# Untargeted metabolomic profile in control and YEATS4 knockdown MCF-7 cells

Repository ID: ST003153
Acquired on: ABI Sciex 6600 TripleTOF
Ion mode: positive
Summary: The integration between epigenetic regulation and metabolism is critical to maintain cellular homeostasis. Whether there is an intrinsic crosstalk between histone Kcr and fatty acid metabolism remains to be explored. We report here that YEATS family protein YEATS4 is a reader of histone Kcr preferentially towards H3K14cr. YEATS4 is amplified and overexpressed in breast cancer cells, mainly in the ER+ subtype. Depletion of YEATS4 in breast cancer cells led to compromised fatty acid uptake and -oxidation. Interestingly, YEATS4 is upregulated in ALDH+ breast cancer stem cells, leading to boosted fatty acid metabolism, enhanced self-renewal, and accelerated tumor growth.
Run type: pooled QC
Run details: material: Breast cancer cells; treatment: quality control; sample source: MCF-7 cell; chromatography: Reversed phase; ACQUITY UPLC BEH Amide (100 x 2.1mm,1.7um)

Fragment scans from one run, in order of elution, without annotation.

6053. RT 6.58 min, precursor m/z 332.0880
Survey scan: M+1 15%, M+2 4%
strong (>30%): 136.0642
medium (5-30%): 81.0356
weak (<5%): 70.0648 123.0582 227.0816 287.0630 332.0833

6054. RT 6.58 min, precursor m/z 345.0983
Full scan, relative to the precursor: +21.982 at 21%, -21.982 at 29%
strong (>30%): 136.0658 152.0347 199.0205 310.0573 328.0746 345.1006
medium (5-30%): 70.0672 72.0443 81.0368 114.0005 127.0895 155.0893 167.0535 216.0498 226.0810 244.0961 253.0383 283.0435

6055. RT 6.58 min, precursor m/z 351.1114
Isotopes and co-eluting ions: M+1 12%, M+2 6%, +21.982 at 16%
strong (>30%): 76.0235 119.0306 162.0277 179.0576
medium (5-30%): 74.0066 84.0461 101.0186 102.0041 116.0201 130.0535 144.0163 170.0365 177.0361 199.0800 204.0541 205.0329 222.0630 276.0789

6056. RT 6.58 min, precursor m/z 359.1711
strong (>30%): 70.0660 155.0893
medium (5-30%): 56.0508 58.9978 76.0247 84.0487 86.0980 101.0751 116.0761 119.0290 127.0895 129.0697 159.0824 162.0330 179.0576 187.0757 205.0873 226.1254

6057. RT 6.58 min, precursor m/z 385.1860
strong (>30%): 70.0672 134.0292 136.0674 270.1172 298.1133
medium (5-30%): 88.0243 116.0731 127.0880 155.0911 169.0612 198.1373 213.0936 231.1082 237.0468 250.0849 252.1047 280.0981 367.1394

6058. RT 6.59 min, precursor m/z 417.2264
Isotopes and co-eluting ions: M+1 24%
strong (>30%): 175.1265 417.2241
medium (5-30%): 60.0560 70.0672 102.0580 114.0651 115.0880 116.0731 129.0601 134.0374 136.0658 154.0689 158.0948 172.0768 269.1319 287.1463 298.1060 374.0545

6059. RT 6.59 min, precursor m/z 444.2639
strong (>30%): 129.1048
medium (5-30%): 84.0848 200.1423 216.1448 230.1564 311.1793 329.2032 417.2327
weak (<5%): 70.0660 85.9964 116.0731 155.0893 183.0875 226.1275 244.1773 340.1425 347.1975 426.2546

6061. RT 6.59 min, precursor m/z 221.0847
strong (>30%): 60.0505 62.9322 70.0660 88.0480 130.0518 151.8683 158.0682 189.0916 207.8861
medium (5-30%): 42.0374 43.0199 86.0615 110.0720 112.0685 115.0487 134.0308 157.0732 159.9680

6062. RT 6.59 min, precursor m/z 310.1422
strong (>30%): 70.0660 76.0234 78.0190 84.0448 164.0265
medium (5-30%): 60.9919 77.0279 98.0615 116.0745 118.0146 126.0602 127.0594 130.0534 144.0314 146.0115 181.0488 213.1345 226.0745

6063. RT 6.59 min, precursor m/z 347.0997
strong (>30%): 70.0683 76.0222 78.0227 84.0487 98.0657 126.0617 130.0550 156.0691 163.0273 173.0145 181.0488 195.0808 200.1183 213.1345
medium (5-30%): 129.1015 131.0345 134.8537 140.0119

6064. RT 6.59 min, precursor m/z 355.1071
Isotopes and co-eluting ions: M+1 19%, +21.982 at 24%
strong (>30%): 84.0474 123.0301 124.0079 130.0550 163.0201 181.0677 209.0264 211.0816 217.0299 226.0513 227.0730 263.0453 285.9067 340.9358 341.9304 342.9134
medium (5-30%): 62.9623 70.0636

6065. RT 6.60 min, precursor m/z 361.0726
strong (>30%): 70.0671 130.0903 134.0666 140.0867 158.0929 175.1245 187.1121 215.1211 313.1755 343.1841
medium (5-30%): 60.0429 84.0860 86.1045 112.0908 115.0894 116.0730 122.0779 129.1095

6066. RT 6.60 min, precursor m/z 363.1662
strong (>30%): 102.0566 106.0503 129.0680 159.0822 187.0813 217.0899
medium (5-30%): 60.0473 84.0474 101.0750 130.0566 131.0844 151.0882 170.0493 171.0771 180.0763 184.0775 199.0819 274.1114

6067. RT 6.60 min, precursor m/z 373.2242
strong (>30%): 129.1063
medium (5-30%): 70.0683 84.0847 116.0730 240.1379 244.0432 328.0693
weak (<5%): 101.1160 102.0594 136.0624 141.1066 153.1057 175.1245 198.1411 210.1292 216.1488 218.0061 279.0664

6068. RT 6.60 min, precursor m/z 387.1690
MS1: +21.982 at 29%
strong (>30%): 184.0813
medium (5-30%): 86.0941 129.1063 346.0461
weak (<5%): 70.0707 71.0754 116.0745 125.0068 136.0674 141.1082 155.0840 181.1018 191.0213 227.0285 240.1401 244.1793 294.0601

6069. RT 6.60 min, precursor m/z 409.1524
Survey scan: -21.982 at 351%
strong (>30%): 226.0745
medium (5-30%): 70.0683 86.1006 125.0052 146.9844 184.0813 280.1426 329.0246 350.0733 368.0418 409.1538
weak (<5%): 41.9919 138.0565 168.1286 171.9716 207.0056 232.8633 253.1298

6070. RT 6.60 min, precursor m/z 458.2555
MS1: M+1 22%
strong (>30%): 458.2508
medium (5-30%): 70.0683 116.0745 197.1078 343.1841 361.1962
weak (<5%): 112.0879 115.0909 129.1031 130.0518 140.0851 169.0666 172.1117 226.1273 255.1551 308.1521 315.1933 440.2393

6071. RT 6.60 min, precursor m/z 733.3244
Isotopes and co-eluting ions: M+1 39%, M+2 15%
strong (>30%): 458.2568 635.3314 733.3138
weak (<5%): 197.1138 255.1506 343.1789 361.2042 524.2939 605.3258 715.3218

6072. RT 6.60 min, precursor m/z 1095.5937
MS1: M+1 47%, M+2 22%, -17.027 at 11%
strong (>30%): 617.3276 635.3314 733.3252
medium (5-30%): 77.9532 78.0923 212.0526 234.7910 420.3472 501.2486 511.7428 511.8795 704.8361 733.5878 788.0900 816.9166 831.0237 875.9236 1042.2554

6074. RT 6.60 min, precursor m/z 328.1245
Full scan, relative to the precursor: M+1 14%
strong (>30%): 70.0671
medium (5-30%): 98.9878 110.0794 116.0745 152.0346 156.0849 185.0971 193.9753 199.0779 213.0976 231.1060 236.1474 239.0741 254.1481 310.0620 311.0973 328.1202
weak (<5%): 57.0718

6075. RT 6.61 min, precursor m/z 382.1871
strong (>30%): 59.0485 70.0671 147.1191 154.0950 155.0840 182.0866 239.1241 245.1290 283.1001
medium (5-30%): 91.0173 110.0750 115.9368 116.0730 136.0641 138.0648 142.0296 145.0739 153.0639

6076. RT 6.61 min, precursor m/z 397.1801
strong (>30%): 100.0772 110.0720
medium (5-30%): 70.0648 72.0455 97.0316 126.0570 129.0042 129.1079 136.0624 138.0714 195.7901 250.1069 251.1259 269.1524 284.1818 298.1106
weak (<5%): 41.9381 48.9856

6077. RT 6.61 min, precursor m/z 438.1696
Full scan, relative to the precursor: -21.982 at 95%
strong (>30%): 70.0718 89.0862 100.0716 102.0551 106.0358 110.0735 130.0550 133.0872 156.0726 162.0580 168.0630 195.0847 209.1199 214.0752 223.1091 251.1637 259.1033 397.2202

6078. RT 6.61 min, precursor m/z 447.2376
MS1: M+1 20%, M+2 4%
strong (>30%): 447.2407
medium (5-30%): 102.0566 175.1245 255.1080 269.1386 287.1437 332.1727 403.2087 429.2219
weak (<5%): 70.0671 112.0894 116.0715 126.0570 158.1000 172.0748 227.1153 252.1045 385.2013

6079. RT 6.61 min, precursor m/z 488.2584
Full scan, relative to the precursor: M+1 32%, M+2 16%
strong (>30%): 175.1245 447.2437
medium (5-30%): 70.0660 102.0580 129.1063 141.1049 148.0667 169.1013 173.0958 240.1401 269.1363 287.1461 332.1701 341.1980 358.1923 391.2072 429.2219 470.2416

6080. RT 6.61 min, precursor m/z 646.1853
strong (>30%): 70.0671 306.0858 488.2729 517.1393
medium (5-30%): 81.0950 127.0293 133.0645 156.0323 173.0958 181.1869 197.8544 217.0713 217.8754 226.1210 240.1401 258.1224 272.1743 325.1029

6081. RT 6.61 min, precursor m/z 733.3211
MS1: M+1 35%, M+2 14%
strong (>30%): 635.3420 733.3214
weak (<5%): 524.2939 617.3240

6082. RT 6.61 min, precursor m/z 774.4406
strong (>30%): 635.3384 733.3062 774.4515
medium (5-30%): 59.0388 138.0350 146.8396 149.1494 266.9872 303.1815 341.3953 344.0151 353.8145 354.0947 388.1444 407.0614 416.2169 428.1279 485.2684

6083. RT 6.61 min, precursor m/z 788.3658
strong (>30%): 60.0484 136.0788 144.1832 205.0710 300.1353 314.1711 335.9898 363.0816 373.2447 374.0597 388.8868 450.9814 455.1753 460.8538 501.2234 506.7826 531.3130 774.4437

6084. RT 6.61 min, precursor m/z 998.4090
strong (>30%): 998.4127
medium (5-30%): 707.3007 735.3360 788.4254 859.3571
weak (<5%): 46.0611 346.0591 372.8647 447.0594 454.9355 521.1451 625.9894 663.7652 681.7171 691.1135 697.5273 774.6705 782.7767
